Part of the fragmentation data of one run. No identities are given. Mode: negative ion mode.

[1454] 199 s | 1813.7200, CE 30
82.8866   24%, 82.9406   21%, 131.9944   24%, 172.9259   25%, 304.2628   100%, 410.2503   31%, 605.4856   23%, 714.3383   91%, 929.3509   51%, 930.3638   53%

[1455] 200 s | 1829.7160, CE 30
75.3109   21%, 91.8396   21%, 182.5445   26%, 304.2225   56%, 304.2650   100%, 714.3099   43%, 940.2546   26%

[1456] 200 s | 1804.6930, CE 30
70.3106   22%, 89.8264   23%, 196.3359   23%, 253.0342   24%, 304.2423   100%, 317.2602   20%, 711.0842   25%, 920.3363   23%, 1536.2628   27%

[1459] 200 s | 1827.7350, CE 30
101.7689   17%, 107.3920   15%, 137.0690   16%, 304.2386   79%, 541.4769   17%, 554.7312   16%, 667.9088   16%, 711.0602   17%, 943.3713   94%, 944.3760   100%

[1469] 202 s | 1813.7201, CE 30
101.7298   25%, 155.4247   20%, 279.9669   26%, 304.2293   100%, 311.1913   24%, 1506.9296   24%

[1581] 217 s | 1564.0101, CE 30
81.7363   8%, 172.1120   8%, 279.2334   100%, 280.2360   36%, 304.2273   16%, 304.2660   16%, 694.8053   8%, 711.1117   10%, 769.4986   9%, 793.4996   8%

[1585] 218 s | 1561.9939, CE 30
95.8091   3%, 153.6990   3%, 279.2326   100%, 304.2425   15%, 365.3162   3%, 713.4256   3%, 769.5030   22%, 856.8313   3%, 1068.6509   3%, 1287.7102   3%

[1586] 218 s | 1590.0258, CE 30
255.7608   11%, 279.2331   100%, 304.2325   57%, 304.2720   22%, 507.6626   13%, 675.3747   13%, 723.9784   14%, 819.5118   16%, 1141.5286   12%, 1194.6632   13%

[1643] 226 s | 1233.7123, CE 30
87.0076   74%, 97.9779   21%, 178.0347   21%, 290.0877   87%, 304.2498   74%, 312.0697   78%, 391.8595   20%, 710.9021   30%, 1151.6940   31%, 1173.6761   100%

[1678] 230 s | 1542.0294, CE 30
255.2316   30%, 279.2328   36%, 281.2473   100%, 303.2329   20%, 304.2616   67%, 476.4063   18%, 614.7941   16%, 711.2313   21%, 745.5022   33%, 795.5141   75%

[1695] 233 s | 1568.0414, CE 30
279.2334   57%, 280.2379   11%, 281.2483   100%, 282.2522   11%, 303.2334   11%, 304.2294   18%, 304.2690   11%, 713.0475   9%, 771.5158   8%, 795.5174   8%

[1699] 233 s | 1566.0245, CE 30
134.9150   3%, 152.9950   3%, 279.2331   81%, 281.2486   100%, 304.2457   13%, 534.1013   3%, 713.4670   5%, 713.6004   3%, 771.5226   31%, 1490.1246   3%

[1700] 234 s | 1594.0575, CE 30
279.2325   66%, 281.2480   100%, 304.2656   48%, 329.2479   17%, 661.2268   12%, 670.3498   12%, 712.8557   21%, 771.5162   17%, 821.5330   17%, 1194.5795   13%

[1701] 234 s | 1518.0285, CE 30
84.6488   21%, 107.2711   21%, 255.2319   23%, 279.2323   77%, 281.2476   100%, 290.7865   20%, 304.2289   78%, 711.1437   25%, 745.4985   28%, 1159.8979   19%

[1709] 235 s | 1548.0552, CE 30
120.1289   34%, 279.2325   59%, 280.2359   45%, 281.2469   64%, 282.2532   60%, 304.2307   100%, 713.0466   35%, 772.5236   43%, 773.5370   44%, 1170.2290   37%

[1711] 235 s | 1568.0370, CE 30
279.2328   66%, 280.2368   18%, 281.2482   100%, 282.2520   23%, 303.2350   16%, 304.2289   11%, 771.5131   31%, 772.5228   22%, 773.5209   7%, 795.5148   17%

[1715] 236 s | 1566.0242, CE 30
127.9225   5%, 162.8587   5%, 279.2334   82%, 281.2158   7%, 281.2483   100%, 304.2365   21%, 711.1953   6%, 719.2311   5%, 771.5229   52%, 1031.3400   5%

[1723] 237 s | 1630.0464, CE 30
229.4818   19%, 255.2330   22%, 258.5041   19%, 304.2346   100%, 648.8001   20%, 714.1509   21%, 714.2806   20%, 857.5223   37%, 858.5209   25%, 1083.5802   20%

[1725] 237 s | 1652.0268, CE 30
238.8734   43%, 241.0109   52%, 255.2329   84%, 304.2375   100%, 429.3522   47%, 454.8117   51%, 630.0557   49%, 857.5251   77%, 937.5688   53%, 1210.2017   45%

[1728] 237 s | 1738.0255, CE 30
78.9580   36%, 79.8117   9%, 241.0121   37%, 255.2324   56%, 303.2336   31%, 304.2656   21%, 553.2849   14%, 712.9854   16%, 857.5098   100%, 1188.3688   10%

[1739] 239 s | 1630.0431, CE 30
80.2186   16%, 83.0576   16%, 90.9228   16%, 143.0287   17%, 216.2205   16%, 304.2531   100%, 714.2217   25%, 857.5226   29%, 882.4460   18%, 1425.8750   18%

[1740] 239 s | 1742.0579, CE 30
78.9579   25%, 241.0121   42%, 255.2330   91%, 281.2483   28%, 303.2338   26%, 304.2215   27%, 304.2574   72%, 711.1570   25%, 857.5144   100%, 883.5334   94%

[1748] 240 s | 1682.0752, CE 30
78.9577   11%, 152.9953   12%, 241.0119   36%, 250.4507   8%, 281.2485   49%, 303.2318   29%, 304.2480   46%, 417.2428   8%, 714.2795   15%, 883.5338   100%

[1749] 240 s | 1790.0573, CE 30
78.9577   30%, 241.0116   63%, 281.2479   64%, 303.2315   52%, 304.2615   58%, 714.1464   16%, 883.5336   100%, 884.5358   64%, 895.4243   15%, 1101.7726   15%

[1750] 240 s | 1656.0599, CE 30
135.7085   22%, 163.3737   21%, 281.2481   29%, 304.2422   100%, 406.5641   22%, 544.8676   20%, 857.5242   25%, 883.5375   96%, 959.4924   30%, 1569.9456   22%

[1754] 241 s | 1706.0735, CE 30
78.9579   18%, 152.9952   19%, 241.0115   50%, 281.2481   65%, 303.2325   20%, 304.2355   40%, 304.2691   14%, 601.9565   14%, 677.3425   14%, 883.5404   100%

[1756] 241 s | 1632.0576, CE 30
72.9346   14%, 134.2507   14%, 223.0853   17%, 304.2529   100%, 323.5552   16%, 346.7811   16%, 713.6926   23%, 754.7443   17%, 833.5208   24%

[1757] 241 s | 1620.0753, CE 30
81.5878   25%, 126.1869   23%, 146.1888   32%, 157.7593   26%, 166.2668   27%, 195.3480   24%, 304.2568   100%, 1078.5529   28%

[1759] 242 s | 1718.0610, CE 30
78.9577   70%, 152.9945   53%, 241.0120   91%, 255.2325   59%, 281.2487   91%, 304.2287   56%, 833.5151   70%, 834.5222   69%, 883.5345   51%, 884.5337   100%

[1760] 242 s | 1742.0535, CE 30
82.8343   30%, 121.8863   29%, 130.2790   29%, 190.5312   30%, 232.8491   30%, 281.2491   35%, 304.2579   100%, 462.3336   30%, 598.1912   32%, 1376.6901   33%

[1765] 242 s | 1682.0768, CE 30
78.9578   12%, 98.1699   3%, 152.9945   4%, 241.0117   24%, 281.2487   36%, 303.2331   22%, 304.2601   7%, 417.2391   6%, 579.2968   5%, 883.5359   100%

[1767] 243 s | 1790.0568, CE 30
78.9576   26%, 121.0078   18%, 152.9955   26%, 241.0130   34%, 270.9707   19%, 281.2488   90%, 303.2320   27%, 304.2474   100%, 883.5433   74%, 884.5347   96%

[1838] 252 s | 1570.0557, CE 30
205.3027   3%, 259.9065   3%, 281.2484   100%, 304.2497   21%, 377.7459   3%, 541.9719   3%, 568.8787   4%, 676.2372   3%, 714.0720   5%, 773.5311   20%

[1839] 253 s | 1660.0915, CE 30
110.0926   16%, 179.9100   20%, 244.3862   18%, 281.2486   68%, 304.2469   82%, 305.2486   28%, 451.7946   18%, 711.1500   29%, 885.5464   100%, 1154.3896   19%

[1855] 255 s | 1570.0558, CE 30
72.0845   5%, 134.3861   5%, 183.6802   5%, 205.1584   5%, 281.2493   100%, 304.2466   25%, 500.0871   6%, 773.5286   31%

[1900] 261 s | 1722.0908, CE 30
105.5095   21%, 195.2717   19%, 218.8372   23%, 241.0113   27%, 281.2482   68%, 304.2576   71%, 711.1599   25%, 835.5303   80%, 885.5473   100%, 886.5473   21%

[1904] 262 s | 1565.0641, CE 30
102.1996   50%, 194.3029   44%, 247.9455   49%, 281.2514   83%, 304.2333   100%, 346.7208   46%, 711.1488   51%, 835.5397   90%, 1396.0643   61%, 1556.0991   49%

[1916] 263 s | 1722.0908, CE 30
78.9576   23%, 152.9946   27%, 241.0122   47%, 255.2331   23%, 281.2497   37%, 283.2642   42%, 303.2331   26%, 304.2311   30%, 835.5318   70%, 885.5501   100%

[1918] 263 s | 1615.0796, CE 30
70.5109   43%, 112.6347   40%, 164.1640   58%, 275.1416   53%, 304.2654   100%, 608.3155   47%, 711.1442   79%, 885.5433   80%, 1082.8149   49%, 1612.1935   64%

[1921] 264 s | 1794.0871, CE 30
78.9577   21%, 152.9952   18%, 241.0120   63%, 283.2642   86%, 284.2675   15%, 303.2343   47%, 304.2543   51%, 714.1832   16%, 885.5568   100%, 886.5551   75%

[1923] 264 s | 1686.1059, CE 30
77.1657   6%, 241.0112   28%, 283.2646   32%, 303.2339   25%, 304.2346   39%, 304.2724   12%, 419.2562   8%, 714.0521   9%, 885.5502   100%, 1053.7372   8%

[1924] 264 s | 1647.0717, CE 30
104.2290   22%, 105.0472   19%, 158.1741   23%, 304.2461   100%, 305.5009   22%, 439.2993   21%, 885.5584   28%, 886.5557   29%, 907.3306   20%, 1414.8369   22%

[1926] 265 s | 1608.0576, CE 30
110.8064   8%, 220.5825   7%, 241.0119   16%, 254.3984   9%, 283.2645   19%, 303.2346   13%, 304.2340   20%, 711.1203   9%, 885.5534   100%, 994.1664   11%

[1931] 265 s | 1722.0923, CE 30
152.9949   28%, 241.0113   45%, 253.2177   26%, 283.2642   34%, 304.2544   100%, 711.1704   24%, 835.5325   38%, 836.5417   46%, 885.5508   78%, 886.5493   86%

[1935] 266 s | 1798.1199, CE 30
78.9578   40%, 80.2849   26%, 241.0122   93%, 283.2643   86%, 284.2675   26%, 304.2605   77%, 885.5532   95%, 886.5589   100%, 911.5667   86%, 912.5643   99%

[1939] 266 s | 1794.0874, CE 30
78.9576   26%, 148.3604   16%, 159.8765   16%, 241.0122   54%, 283.2627   100%, 303.2331   78%, 304.2307   81%, 714.1485   18%, 885.5419   91%, 886.5500   82%

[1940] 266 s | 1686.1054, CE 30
203.2581   22%, 237.1050   21%, 241.0115   33%, 283.2683   22%, 290.0881   24%, 303.2340   22%, 304.2310   78%, 305.8218   23%, 712.1297   31%, 885.5452   100%

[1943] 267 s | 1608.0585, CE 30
78.9578   15%, 152.9949   6%, 179.2888   4%, 223.0018   6%, 241.0112   18%, 283.2642   32%, 303.2314   26%, 304.2309   16%, 304.2711   9%, 885.5504   100%

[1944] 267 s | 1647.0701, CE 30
123.9748   17%, 251.4141   19%, 283.2629   21%, 303.2317   20%, 304.2422   100%, 713.8764   35%, 714.0025   17%, 871.9594   19%, 885.5572   37%, 1619.5137   19%

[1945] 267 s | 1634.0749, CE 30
81.8490   29%, 152.9954   29%, 223.0020   35%, 241.0124   43%, 283.2637   100%, 303.2302   48%, 304.2210   32%, 304.2576   93%, 885.5516   52%, 886.5494   91%

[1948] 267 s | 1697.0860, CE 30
137.5933   18%, 241.0105   22%, 283.2649   93%, 296.2296   18%, 303.2342   26%, 304.2315   65%, 304.2718   30%, 885.5474   100%, 886.5524   99%, 1424.2472   20%

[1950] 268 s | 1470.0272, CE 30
150.1318   5%, 152.9948   7%, 255.2330   100%, 281.2487   60%, 304.2411   28%, 712.4982   8%, 721.5021   37%, 747.5154   51%

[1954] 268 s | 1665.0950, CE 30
78.9576   17%, 113.9707   17%, 171.1381   16%, 283.2643   23%, 304.2484   79%, 384.7263   19%, 542.9506   17%, 699.2224   18%, 885.5433   100%, 1361.1615   17%

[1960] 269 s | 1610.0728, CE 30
179.8751   11%, 241.0123   22%, 279.2332   16%, 283.2640   39%, 304.2430   67%, 449.5265   12%, 690.1298   11%, 713.1049   13%, 861.5461   100%, 1293.2843   12%

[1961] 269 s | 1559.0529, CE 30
76.3663   16%, 76.8812   15%, 78.9576   17%, 94.9631   19%, 152.9943   19%, 283.2637   90%, 304.2348   100%, 612.4880   21%, 714.0761   26%, 723.4882   22%

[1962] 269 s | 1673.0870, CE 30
248.7707   14%, 283.2645   48%, 304.2557   100%, 482.3680   13%, 563.6624   19%, 714.1226   19%, 1098.9097   15%

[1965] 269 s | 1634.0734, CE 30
85.4114   15%, 221.9395   15%, 270.5555   14%, 304.2327   71%, 375.2558   16%, 714.0469   23%, 738.3262   16%, 806.9825   16%, 885.5492   100%, 1268.4536   20%

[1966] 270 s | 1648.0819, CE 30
71.4035   18%, 79.6234   18%, 108.8716   25%, 127.5227   20%, 283.2646   47%, 304.2341   100%, 713.6764   36%, 713.7980   30%, 1026.6776   22%

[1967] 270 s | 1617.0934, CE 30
74.3595   23%, 74.9199   28%, 114.3175   25%, 114.6368   24%, 136.0182   21%, 266.2666   26%, 283.2636   52%, 304.2363   100%

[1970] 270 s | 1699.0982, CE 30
152.9941   29%, 241.0118   24%, 279.2336   39%, 283.2642   92%, 304.2619   75%, 366.7192   19%, 713.4055   26%, 773.1321   22%, 861.5474   100%, 1100.9946   19%

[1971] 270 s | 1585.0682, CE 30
101.7231   22%, 152.9944   70%, 281.2505   24%, 283.2645   100%, 304.2322   88%, 396.0476   20%, 419.2624   22%, 749.5127   31%, 1195.9178   21%, 1372.3201   22%

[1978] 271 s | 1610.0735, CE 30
71.7260   44%, 146.3065   49%, 279.2311   67%, 283.2654   64%, 304.2289   100%, 711.0735   54%, 861.5438   98%, 1383.9276   56%

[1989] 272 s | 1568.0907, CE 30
78.9578   19%, 152.9958   19%, 196.0003   18%, 256.6725   18%, 279.2317   18%, 283.2643   100%, 304.2233   35%, 304.2643   34%, 699.4933   22%, 786.5260   24%

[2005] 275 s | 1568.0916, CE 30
89.8109   23%, 137.8144   23%, 152.9949   77%, 279.2344   28%, 283.2641   100%, 304.2614   94%, 465.4330   23%, 699.5024   33%, 711.0258   29%, 786.5290   29%

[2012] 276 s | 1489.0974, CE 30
78.9579   55%, 152.9946   41%, 279.2339   18%, 283.2648   100%, 304.2399   68%, 419.2552   21%, 699.4915   47%, 712.0915   17%, 712.2184   22%, 786.5294   30%

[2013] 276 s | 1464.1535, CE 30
78.9577   20%, 168.0428   25%, 218.9172   2%, 304.2599   7%, 687.5448   100%, 711.0321   3%, 718.4730   3%, 1009.2812   3%

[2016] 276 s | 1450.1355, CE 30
78.9578   28%, 167.0721   3%, 168.0427   31%, 304.2254   4%, 304.2616   12%, 687.5458   100%, 687.6759   3%, 968.8424   3%, 1365.2565   3%

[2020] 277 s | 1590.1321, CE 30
107.9328   13%, 241.0106   15%, 283.2649   19%, 304.2451   87%, 305.2475   29%, 392.4865   14%, 887.5715   100%, 1036.5602   16%, 1139.9524   15%, 1497.3130   16%

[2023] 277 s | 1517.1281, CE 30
74.8002   23%, 78.9579   32%, 81.6709   21%, 168.0419   41%, 258.4358   23%, 304.2326   99%, 586.8948   25%, 687.5425   100%, 688.5496   50%, 970.5142   26%

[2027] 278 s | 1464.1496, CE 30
78.9577   24%, 168.0422   30%, 304.2597   2%, 687.5447   100%

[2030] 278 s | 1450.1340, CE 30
78.9577   24%, 168.0419   33%, 290.9671   3%, 298.8947   3%, 304.2252   6%, 304.2652   8%, 687.5471   100%, 1327.0366   3%

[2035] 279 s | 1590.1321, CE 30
74.7313   9%, 105.4841   9%, 241.0137   19%, 283.2635   47%, 304.2594   56%, 305.2503   14%, 713.3227   18%, 887.5629   100%, 1396.8315   12%, 1437.1027   11%

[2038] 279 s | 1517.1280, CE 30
78.9579   28%, 129.7168   17%, 152.9950   21%, 168.0419   24%, 173.6856   16%, 283.2632   18%, 304.2446   94%, 358.7999   19%, 687.5428   100%, 1502.7356   17%

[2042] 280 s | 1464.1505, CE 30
78.9578   19%, 168.0421   25%, 169.9376   4%, 185.1646   4%, 304.2449   23%, 491.4830   4%, 527.3999   5%, 532.9094   5%, 687.5457   100%, 712.6247   9%

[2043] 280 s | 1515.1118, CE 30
78.9578   36%, 152.9953   56%, 283.2649   100%, 304.2270   18%, 304.2645   15%, 305.2481   31%, 419.2560   30%, 437.2670   11%, 725.5096   43%, 812.5425   52%

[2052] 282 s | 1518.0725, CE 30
78.9576   34%, 152.9948   37%, 283.2638   100%, 304.2602   23%, 305.2487   19%, 419.2584   17%, 626.0505   11%, 710.9398   12%, 725.5119   60%, 812.5469   53%

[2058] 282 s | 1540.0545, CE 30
78.9579   26%, 152.9948   80%, 255.2336   21%, 269.6935   21%, 283.2639   100%, 304.2390   85%, 419.2552   20%, 546.2916   26%, 712.2880   30%, 834.5261   100%

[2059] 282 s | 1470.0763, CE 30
227.2013   91%, 255.2319   100%, 304.2356   36%, 366.8442   11%, 540.4410   11%, 685.0693   11%, 690.5097   37%, 711.1240   16%

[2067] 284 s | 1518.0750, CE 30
78.9576   31%, 152.9950   26%, 283.2656   100%, 304.2601   51%, 305.2460   19%, 419.2581   24%, 460.2715   18%, 712.5935   24%, 725.5065   30%, 812.5452   21%

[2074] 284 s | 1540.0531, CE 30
78.9579   47%, 152.9950   50%, 283.2653   76%, 304.2571   42%, 305.2480   18%, 546.2811   15%, 711.1580   15%, 712.8321   16%, 786.9155   12%, 834.5250   100%

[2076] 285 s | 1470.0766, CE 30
192.1923   14%, 227.2015   89%, 255.2329   100%, 304.2484   91%, 365.1687   14%, 690.5089   69%, 712.2674   30%

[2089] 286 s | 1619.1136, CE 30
159.7713   23%, 248.3199   27%, 256.5110   23%, 283.2637   83%, 299.4641   27%, 304.2346   100%, 443.3388   24%, 887.5665   80%, 888.5607   43%, 949.0089   24%

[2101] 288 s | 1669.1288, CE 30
78.9578   23%, 241.0113   59%, 283.2647   50%, 304.2406   61%, 305.2486   63%, 429.6263   14%, 541.4946   14%, 887.5720   100%, 888.5671   93%, 1583.7279   15%

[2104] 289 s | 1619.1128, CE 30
78.9578   22%, 128.5241   17%, 173.1094   15%, 298.5728   16%, 304.2395   100%, 431.5679   16%, 713.1985   20%, 888.5777   58%, 1269.2484   21%, 1333.6808   18%

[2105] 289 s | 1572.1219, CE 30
97.4121   18%, 253.2177   31%, 255.2329   100%, 269.9580   19%, 303.2331   36%, 304.2332   37%, 304.2654   19%, 711.1086   31%, 716.5201   33%, 766.5364   29%

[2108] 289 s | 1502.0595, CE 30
86.9352   12%, 103.6237   13%, 301.2174   94%, 304.2326   68%, 351.5647   15%, 436.2787   26%, 598.6994   13%, 713.5319   21%, 720.5030   100%, 832.4681   16%

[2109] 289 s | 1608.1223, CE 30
87.9822   18%, 95.4194   16%, 141.3288   22%, 180.2949   23%, 255.2338   38%, 303.2340   100%, 304.2640   39%, 748.6893   18%, 766.5370   71%, 1283.4847   18%

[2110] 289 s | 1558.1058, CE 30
74.1787   19%, 210.4018   22%, 253.2152   25%, 255.2355   70%, 303.2325   31%, 304.2205   24%, 304.2558   100%, 408.7974   22%, 711.1741   34%, 766.5387   28%

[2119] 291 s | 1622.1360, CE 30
78.9579   7%, 166.7534   6%, 255.2322   66%, 303.2328   100%, 304.2401   27%, 388.5638   5%, 480.3127   6%, 711.0775   6%, 766.5406   96%, 922.3973   5%

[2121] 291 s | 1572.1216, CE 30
73.6230   10%, 105.8835   10%, 125.1532   10%, 253.2168   76%, 255.2326   100%, 303.2333   57%, 304.2366   43%, 371.5985   9%, 716.5205   55%, 766.5380   58%

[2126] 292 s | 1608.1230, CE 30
255.2352   48%, 296.2518   15%, 303.2338   66%, 304.2407   100%, 713.6541   16%, 713.7806   16%, 766.5527   45%, 767.5479   22%, 1214.1151   15%, 1472.9817   17%

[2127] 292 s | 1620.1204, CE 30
78.9580   18%, 152.9954   25%, 283.2649   100%, 304.2373   67%, 331.2655   25%, 353.6066   18%, 419.2579   21%, 838.5661   32%, 1327.8966   18%, 1334.1477   18%

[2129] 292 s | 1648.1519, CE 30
96.7004   21%, 111.3964   24%, 127.4844   23%, 198.6201   21%, 217.0140   22%, 303.2356   24%, 304.2429   100%, 711.1595   37%, 766.5334   27%, 792.5553   32%

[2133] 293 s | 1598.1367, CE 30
92.7897   22%, 255.2334   51%, 303.2329   42%, 304.2306   100%, 337.1455   27%, 351.7775   28%, 367.4665   28%, 538.0873   26%

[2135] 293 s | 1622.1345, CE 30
140.4270   23%, 255.2325   27%, 279.0425   24%, 303.2336   37%, 304.2322   100%, 341.6780   23%, 587.9830   26%, 640.4631   27%, 766.5398   39%, 1520.2695   23%

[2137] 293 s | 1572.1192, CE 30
80.6027   44%, 215.8832   46%, 253.2190   75%, 255.2337   52%, 304.2292   90%, 304.2685   89%, 713.2130   100%, 716.5290   45%, 743.2628   44%, 1521.3333   49%

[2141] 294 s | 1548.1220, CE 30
76.7195   18%, 105.6734   19%, 253.2176   88%, 255.2322   19%, 277.3887   17%, 279.2341   64%, 304.2418   100%, 306.8640   20%, 712.9945   23%, 716.5296   23%

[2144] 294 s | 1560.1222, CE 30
71.0440   12%, 255.2332   65%, 279.2339   100%, 304.2216   18%, 304.2592   52%, 351.1963   12%, 541.3588   11%, 713.5883   16%, 742.5314   91%, 850.6421   12%

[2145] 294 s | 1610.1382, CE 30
86.0688   19%, 137.5154   22%, 168.5009   20%, 184.4295   20%, 281.2505   19%, 304.2500   100%, 363.1324   19%, 385.3284   21%, 711.1094   34%, 793.5595   33%

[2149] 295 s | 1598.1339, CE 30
84.1638   20%, 93.1630   18%, 168.0611   18%, 245.9157   18%, 304.2473   100%, 414.6551   19%, 469.6888   19%, 502.6675   20%, 711.0229   20%, 898.5198   20%

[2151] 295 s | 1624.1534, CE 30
255.2319   67%, 279.2326   100%, 281.2476   25%, 303.2328   78%, 304.2500   85%, 713.7762   25%, 743.5404   22%, 792.5590   30%, 793.5586   27%, 1613.3217   18%

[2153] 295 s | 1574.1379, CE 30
224.0706   2%, 255.2328   46%, 279.2330   100%, 279.2689   2%, 304.2604   5%, 742.5402   50%

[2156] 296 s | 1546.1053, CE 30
78.9579   15%, 152.9951   45%, 275.4658   9%, 281.2485   17%, 283.2639   100%, 304.2433   53%, 419.2557   14%, 701.5115   45%, 714.4846   10%, 788.5462   41%

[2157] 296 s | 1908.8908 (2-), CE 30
78.9578   29%, 152.9956   22%, 255.2338   71%, 279.2322   100%, 280.2361   28%, 281.2491   85%, 283.2646   69%, 304.2287   39%, 304.2693   25%, 742.5385   29%

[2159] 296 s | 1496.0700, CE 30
255.2322   61%, 303.2331   100%, 304.2588   31%, 480.8676   11%, 512.0280   8%, 711.0873   14%, 738.5057   58%, 812.7039   9%

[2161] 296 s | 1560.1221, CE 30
107.4626   6%, 135.3087   6%, 205.5660   6%, 245.6678   6%, 255.2338   40%, 279.2330   100%, 304.2317   26%, 361.0865   7%, 742.5428   55%, 886.4803   6%

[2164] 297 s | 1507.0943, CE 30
120.6136   6%, 152.9955   7%, 160.2007   6%, 269.2494   100%, 304.2325   24%, 366.6245   6%, 467.6176   6%, 711.0458   6%, 749.5353   42%, 856.4108   6%

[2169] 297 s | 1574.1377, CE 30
76.1981   3%, 90.5259   2%, 168.0428   3%, 177.2722   3%, 255.2327   36%, 279.2331   100%, 304.2661   7%, 480.3124   3%, 742.5417   55%

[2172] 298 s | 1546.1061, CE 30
78.9576   23%, 152.9950   41%, 281.2485   35%, 283.2645   100%, 304.2553   19%, 419.2578   22%, 437.2653   7%, 701.5118   35%, 712.9280   6%, 788.5443   42%

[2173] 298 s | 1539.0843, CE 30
78.9577   21%, 152.9950   39%, 281.2471   17%, 283.2637   100%, 304.2495   63%, 419.2542   19%, 701.5093   52%, 713.4914   17%, 788.5515   34%, 1423.3690   12%

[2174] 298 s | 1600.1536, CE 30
97.4983   19%, 112.4762   23%, 267.8889   21%, 279.2338   100%, 281.2478   26%, 304.2289   44%, 612.2010   21%

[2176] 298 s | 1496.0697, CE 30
172.2066   7%, 255.2325   60%, 303.2332   100%, 304.2369   30%, 712.5338   7%, 738.5114   46%, 909.3058   7%, 969.5197   6%, 1019.2922   7%

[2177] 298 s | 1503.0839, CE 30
152.9951   12%, 269.2486   100%, 270.2529   49%, 271.2572   15%, 304.2439   54%, 711.0806   14%, 749.5308   12%, 750.5406   25%, 751.5391   41%, 752.5347   12%

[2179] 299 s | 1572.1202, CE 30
78.9577   17%, 152.9952   43%, 281.2494   38%, 283.2645   100%, 302.7234   10%, 304.2293   26%, 419.2569   43%, 701.5107   64%, 788.5389   51%, 1254.5768   10%

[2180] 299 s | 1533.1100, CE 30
152.8613   4%, 269.2487   100%, 304.2583   15%, 574.9882   4%, 666.1929   4%, 701.9343   4%, 712.7228   7%, 712.8531   4%, 749.5341   38%, 1040.3586   4%

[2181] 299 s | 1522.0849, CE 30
176.7148   12%, 255.2322   57%, 303.2344   100%, 304.2426   49%, 694.5597   10%, 738.5034   18%, 1470.7045   11%

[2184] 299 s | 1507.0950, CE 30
76.1086   9%, 130.8763   10%, 269.2489   100%, 304.2225   20%, 304.2632   37%, 627.0367   10%, 713.8301   12%, 749.5377   69%, 974.1331   10%, 1078.5446   10%

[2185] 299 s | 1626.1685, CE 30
229.3990   13%, 258.4357   10%, 279.2325   100%, 280.2364   17%, 281.2482   56%, 304.2368   33%, 711.1628   14%, 768.5568   36%, 769.5533   10%, 992.7733   11%

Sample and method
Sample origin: Homo sapiens
MS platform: Thermo Q Exactive HF hybrid Orbitrap
Preparation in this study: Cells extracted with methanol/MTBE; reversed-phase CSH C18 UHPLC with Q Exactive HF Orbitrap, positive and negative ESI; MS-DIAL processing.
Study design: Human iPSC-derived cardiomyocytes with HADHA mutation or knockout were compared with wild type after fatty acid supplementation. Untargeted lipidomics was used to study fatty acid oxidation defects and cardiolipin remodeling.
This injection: mass range: highmz; material: iPSC-derived cardiomyocytes; time: 6 days; genotype: HADHA knockout; treatment: fatty acid supplementation; method: reversed phase C18, negative mode
Dataset: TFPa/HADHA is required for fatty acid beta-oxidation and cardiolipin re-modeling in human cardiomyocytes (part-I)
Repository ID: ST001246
